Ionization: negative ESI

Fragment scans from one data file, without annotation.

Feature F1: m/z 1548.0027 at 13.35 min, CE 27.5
mz <- c(255.2327, 283.2439, 327.2344, 762.5037)
intensity <- c(100, 41, 34, 52)

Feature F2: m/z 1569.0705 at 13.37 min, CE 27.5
mz <- c(140.0118, 196.0378, 229.1956, 255.2327, 256.2361, 283.2429, 284.2461, 327.2325, 328.2359, 452.2779, 453.2809, 762.5075, 763.5106, 764.5150)
intensity <- c(7, 6, 6, 100, 22, 40, 13, 66, 23, 16, 6, 70, 67, 5)

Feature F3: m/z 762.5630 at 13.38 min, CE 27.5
mz <- c(59.0136, 61.9882, 78.9589, 140.0119, 196.0379, 229.1960, 255.2329, 255.2599, 256.2367, 283.2431, 284.2458, 327.2329, 452.2773, 583.7167)
intensity <- c(3, 5, 9, 11, 7, 6, 100, 3, 5, 33, 3, 29, 7, 2)

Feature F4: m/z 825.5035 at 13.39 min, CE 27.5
mz <- c(61.9881, 255.2330, 283.2428, 327.2324)
intensity <- c(22, 100, 30, 32)

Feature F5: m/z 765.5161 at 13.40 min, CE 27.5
mz <- c(61.9882, 78.9591, 140.0119, 196.0372, 255.2327, 256.2364, 257.2393, 258.2410, 283.2426, 284.2463, 285.2482, 327.2330, 328.2363, 329.2390)
intensity <- c(81, 30, 22, 16, 78, 100, 54, 14, 25, 35, 19, 17, 26, 20)

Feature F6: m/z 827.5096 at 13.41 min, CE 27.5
mz <- c(98.3356, 279.2333)
intensity <- c(63, 100)

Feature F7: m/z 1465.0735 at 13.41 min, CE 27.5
mz <- c(140.0115, 196.0376, 229.1957, 255.2328, 256.2364, 283.2430, 327.2328, 328.2368, 452.2778, 762.5076, 763.5113)
intensity <- c(5, 5, 5, 89, 6, 38, 66, 4, 16, 100, 17)

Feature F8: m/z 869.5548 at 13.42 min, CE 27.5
mz <- c(61.9883, 98.3345, 112.9857)
intensity <- c(100, 12, 24)

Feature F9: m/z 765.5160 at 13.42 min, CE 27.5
mz <- c(61.9882, 78.9589, 140.0122, 255.2326, 256.2363, 257.2392, 258.2403, 283.2426, 284.2466, 285.2495, 327.2317, 328.2367, 329.2387, 330.2410)
intensity <- c(36, 26, 17, 77, 100, 60, 16, 25, 47, 27, 16, 32, 21, 20)

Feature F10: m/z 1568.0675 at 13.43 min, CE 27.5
mz <- c(140.0118, 191.1806, 196.0379, 229.1958, 255.2327, 256.2362, 283.2430, 284.2467, 327.2327, 328.2357, 434.2660, 452.2778, 762.5076, 763.5105)
intensity <- c(6, 2, 6, 6, 100, 4, 44, 2, 70, 4, 2, 18, 99, 12)

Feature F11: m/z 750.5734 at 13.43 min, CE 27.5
mz <- c(78.9592, 98.3352)
intensity <- c(92, 100)

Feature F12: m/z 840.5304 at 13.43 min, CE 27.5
mz <- c(98.3345, 255.2319)
intensity <- c(69, 100)
